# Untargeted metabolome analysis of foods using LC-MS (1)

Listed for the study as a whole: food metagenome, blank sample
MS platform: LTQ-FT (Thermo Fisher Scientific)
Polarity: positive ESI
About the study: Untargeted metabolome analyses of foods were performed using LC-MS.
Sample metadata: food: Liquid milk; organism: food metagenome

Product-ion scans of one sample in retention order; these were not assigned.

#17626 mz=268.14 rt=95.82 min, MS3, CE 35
Peak|mass/charge|Intensity
1|183.1277|1
2|184.2598|2
3|212.1423|100
4|252.2656|3

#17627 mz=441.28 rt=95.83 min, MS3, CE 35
Peak|mass/charge|Intensity
1|165.0099|10
2|176.8318|3
3|271.1739|2
4|291.2769|2
5|315.1816|100
6|334.8780|4
7|382.1931|3
8|412.7386|1

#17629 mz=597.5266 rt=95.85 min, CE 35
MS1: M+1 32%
Peak|mass/charge|Intensity
1|368.7023|25
2|369.3821|24
3|405.2513|8
4|407.1983|15
5|478.8365|10
6|501.1659|7
7|523.6540|100
8|541.3058|29
9|548.5356|15
10|556.1505|8
11|561.2411|16
12|566.2897|7
13|579.4059|33
14|580.3985|16

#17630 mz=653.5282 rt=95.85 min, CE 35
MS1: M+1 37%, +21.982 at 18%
Peak|mass/charge|Intensity
1|232.9515|7
2|341.4005|10
3|369.4136|10
4|371.1713|10
5|383.2713|23
6|389.0653|9
7|439.3530|18
8|493.3791|10
9|497.7753|9
10|523.6021|10
11|589.5677|9
12|592.4952|10
13|599.7314|22
14|635.6311|100

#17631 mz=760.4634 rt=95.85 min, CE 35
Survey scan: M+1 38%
Peak|mass/charge|Intensity
1|251.0655|4
2|265.0812|4
3|311.2641|3
4|329.3265|2
5|372.7623|4
6|429.2707|4
7|461.2740|4
8|523.0956|2
9|633.4155|5
10|637.3212|2
11|639.3636|3
12|689.4282|3
13|742.1954|3
14|743.3130|100

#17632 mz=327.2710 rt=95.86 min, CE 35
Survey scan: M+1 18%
Peak|mass/charge|Intensity
1|128.9222|2
2|140.9543|3
3|144.1242|3
4|214.1100|7
5|231.9536|6
6|250.2667|11
7|268.1633|5
8|279.1317|13
9|282.0860|5
10|286.2737|3
11|293.1743|5
12|297.0899|22
13|299.3308|3
14|310.2082|100

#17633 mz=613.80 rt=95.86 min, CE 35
Peak|mass/charge|Intensity
1|267.2458|20
2|281.9756|20
3|329.2653|23
4|356.2411|19
5|357.1500|57
6|358.0919|46
7|440.9477|24
8|459.5131|18
9|480.3666|15
10|546.8607|13
11|567.5856|19
12|577.7734|21
13|595.0424|69
14|596.1318|100

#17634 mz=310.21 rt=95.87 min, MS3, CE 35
Peak|mass/charge|Intensity
1|109.7188|23
2|127.1131|14
3|128.9240|30
4|129.9185|11
5|142.0816|10
6|152.3477|11
7|155.0281|24
8|155.6912|15
9|213.9939|12
10|227.9640|13
11|254.3897|31
12|268.0862|10
13|282.2564|100
14|292.2209|73

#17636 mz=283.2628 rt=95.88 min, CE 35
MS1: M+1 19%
Peak|mass/charge|Intensity
1|95.0639|5
2|121.0774|6
3|135.1374|9
4|149.0431|7
5|153.0499|6
6|165.0645|6
7|170.9598|10
8|185.0250|6
9|199.0175|13
10|213.0212|6
11|225.0013|7
12|226.9476|10
13|247.3055|43
14|265.2599|100

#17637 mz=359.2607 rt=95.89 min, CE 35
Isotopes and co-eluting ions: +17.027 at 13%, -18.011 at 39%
Peak|mass/charge|Intensity
1|120.9718|2
2|133.0045|2
3|210.8449|1
4|247.1786|3
5|251.2733|35
6|257.1687|1
7|265.2896|14
8|310.1924|2
9|315.2551|4
10|323.1544|2
11|341.3369|100

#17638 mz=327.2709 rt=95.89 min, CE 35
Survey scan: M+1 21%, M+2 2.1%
Peak|mass/charge|Intensity
1|137.0331|2
2|156.1374|2
3|184.0005|3
4|212.7944|2
5|214.0103|5
6|226.0082|2
7|227.2144|2
8|228.1264|7
9|242.2411|3
10|250.2625|5
11|279.2145|10
12|297.1991|17
13|310.2301|100
14|311.3472|5

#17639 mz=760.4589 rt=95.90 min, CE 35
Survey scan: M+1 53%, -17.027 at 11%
Peak|mass/charge|Intensity
1|225.1098|5
2|310.8506|5
3|417.0081|4
4|466.3176|4
5|513.6743|4
6|523.3279|4
7|549.2828|4
8|609.2004|7
9|637.0568|7
10|655.4461|8
11|679.4021|4
12|699.5411|14
13|742.4672|12
14|743.2398|100

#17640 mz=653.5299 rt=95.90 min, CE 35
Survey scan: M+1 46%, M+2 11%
Peak|mass/charge|Intensity
1|323.7494|3
2|389.2913|2
3|431.2796|4
4|439.3218|2
5|443.3020|6
6|443.9132|6
7|457.4571|4
8|471.7123|3
9|529.9919|6
10|583.4179|2
11|612.2485|7
12|635.5972|100

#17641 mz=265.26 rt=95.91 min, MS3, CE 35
Peak|mass/charge|Intensity
1|80.9966|6
2|106.9872|5
3|109.0499|8
4|137.0605|4
5|163.0904|8
6|176.8008|14
7|181.1781|4
8|183.4240|5
9|191.1593|9
10|197.3905|6
11|205.1983|5
12|220.9926|6
13|223.1067|4
14|247.2656|100

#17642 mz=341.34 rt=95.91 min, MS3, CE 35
Peak|mass/charge|Intensity
1|108.9706|17
2|120.9050|25
3|136.8256|9
4|145.0700|8
5|158.9278|16
6|173.0683|27
7|187.3991|31
8|196.3282|15
9|227.5370|12
10|233.2565|34
11|247.3065|54
12|251.3065|100
13|259.0613|12
14|269.4363|22

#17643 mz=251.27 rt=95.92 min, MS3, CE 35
Peak|mass/charge|Intensity
1|109.1024|30
2|111.3824|38
3|121.2724|18
4|153.0782|31
5|195.3286|40
6|233.2002|100

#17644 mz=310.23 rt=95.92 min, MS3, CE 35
Peak|mass/charge|Intensity
1|129.0756|17
2|154.9532|30
3|156.0603|35
4|170.1255|25
5|210.9984|15
6|213.8211|12
7|227.6750|12
8|254.1227|49
9|256.9779|15
10|264.1778|50
11|268.1260|18
12|281.1164|14
13|282.3003|76
14|292.0699|100

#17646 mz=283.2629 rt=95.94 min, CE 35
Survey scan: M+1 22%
Peak|mass/charge|Intensity
1|121.0321|9
2|123.1506|5
3|135.1365|8
4|149.0786|14
5|167.0470|5
6|170.8883|5
7|185.0427|11
8|194.9992|4
9|198.9099|10
10|213.0978|9
11|227.1407|11
12|247.1966|46
13|263.0330|7
14|265.2632|100

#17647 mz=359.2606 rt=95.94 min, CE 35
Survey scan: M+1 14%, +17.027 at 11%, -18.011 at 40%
Peak|mass/charge|Intensity
1|132.9747|1
2|135.1182|1
3|149.1003|1
4|151.1420|2
5|187.1578|1
6|204.9971|2
7|233.1552|3
8|247.1406|3
9|251.1891|29
10|253.3038|1
11|265.3234|13
12|315.3470|3
13|323.3671|3
14|341.2609|100

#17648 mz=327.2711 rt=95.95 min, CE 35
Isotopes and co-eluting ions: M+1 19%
Peak|mass/charge|Intensity
1|130.1022|2
2|141.0030|2
3|156.0250|2
4|214.1295|4
5|227.1473|2
6|228.0663|5
7|249.1936|2
8|250.1531|5
9|279.1833|10
10|287.1399|2
11|292.0553|5
12|297.2657|17
13|310.2111|100
14|310.9809|2

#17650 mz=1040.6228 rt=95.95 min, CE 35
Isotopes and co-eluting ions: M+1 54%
Peak|mass/charge|Intensity
1|520.8612|6
2|591.3732|7
3|655.3138|8
4|681.0814|46
5|714.8270|17
6|786.6688|11
7|803.5688|36
8|831.4189|17
9|875.3872|12
10|895.7246|15
11|919.5626|17
12|935.0881|25
13|1017.0049|21
14|1023.2836|100

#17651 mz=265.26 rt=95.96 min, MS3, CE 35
Peak|mass/charge|Intensity
1|95.0690|4
2|109.0273|5
3|110.9709|2
4|122.8020|3
5|134.8896|3
6|137.0562|3
7|149.0350|7
8|163.2064|3
9|176.9535|4
10|181.0638|2
11|191.1980|2
12|206.7813|2
13|218.9854|7
14|247.2154|100

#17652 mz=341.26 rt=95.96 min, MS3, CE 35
Peak|mass/charge|Intensity
1|121.1030|53
2|135.1408|74
3|149.0695|24
4|157.1108|18
5|158.8983|41
6|185.1535|24
7|201.3386|29
8|205.4375|43
9|206.8901|28
10|229.1360|26
11|233.1124|100
12|247.3028|78
13|251.3007|97
14|323.4810|63

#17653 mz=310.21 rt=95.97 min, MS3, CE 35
Peak|mass/charge|Intensity
1|142.0206|11
2|154.8956|19
3|171.9796|9
4|173.3779|11
5|183.2572|11
6|211.1496|9
7|211.9915|11
8|240.4161|9
9|241.0534|13
10|242.2087|12
11|268.2492|46
12|281.1411|10
13|282.2449|85
14|292.2834|100

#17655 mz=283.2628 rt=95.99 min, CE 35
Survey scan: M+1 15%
Peak|mass/charge|Intensity
1|123.0774|5
2|125.1332|4
3|135.1813|5
4|149.1493|5
5|163.1479|6
6|171.0621|7
7|185.2171|5
8|198.9122|5
9|209.1841|7
10|213.0310|10
11|225.0363|15
12|227.2408|5
13|247.2777|34
14|265.1743|100

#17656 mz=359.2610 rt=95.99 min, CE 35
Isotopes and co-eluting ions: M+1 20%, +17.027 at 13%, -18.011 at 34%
Peak|mass/charge|Intensity
1|109.0721|1
2|211.1307|1
3|247.2101|8
4|251.2088|33
5|253.1701|2
6|257.1440|2
7|265.2104|16
8|323.3782|2
9|341.3070|100

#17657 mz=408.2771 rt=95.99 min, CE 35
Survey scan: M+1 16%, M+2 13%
Peak|mass/charge|Intensity
1|220.7422|12
2|247.0846|14
3|265.1072|12
4|267.1829|22
5|271.2272|14
6|318.7587|80
7|325.1780|15
8|343.2388|33
9|355.0819|29
10|358.9913|53
11|364.3686|21
12|372.9295|15
13|376.8459|13
14|390.3522|100

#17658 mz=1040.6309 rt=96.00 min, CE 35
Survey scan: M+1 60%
Peak|mass/charge|Intensity
1|329.3623|22
2|373.1815|10
3|400.9895|8
4|425.2957|8
5|477.1558|23
6|611.0632|7
7|652.9578|13
8|691.3902|9
9|903.5601|18
10|919.3763|45
11|979.3406|11
12|1004.7302|10
13|1023.2986|100
14|1025.4863|9

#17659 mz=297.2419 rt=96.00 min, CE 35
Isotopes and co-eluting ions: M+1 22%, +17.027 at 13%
Peak|mass/charge|Intensity
1|132.1639|1
2|142.9479|3
3|152.0731|2
4|185.0416|1
5|225.1430|6
6|241.2253|3
7|252.9991|4
8|257.8438|5
9|281.1922|100

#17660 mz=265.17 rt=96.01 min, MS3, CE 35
Peak|mass/charge|Intensity
1|82.9065|2
2|95.0390|3
3|121.2477|3
4|149.0980|6
5|150.6263|2
6|152.8282|7
7|163.3136|2
8|183.2085|2
9|191.1451|1
10|207.2703|3
11|229.2576|4
12|247.1837|100
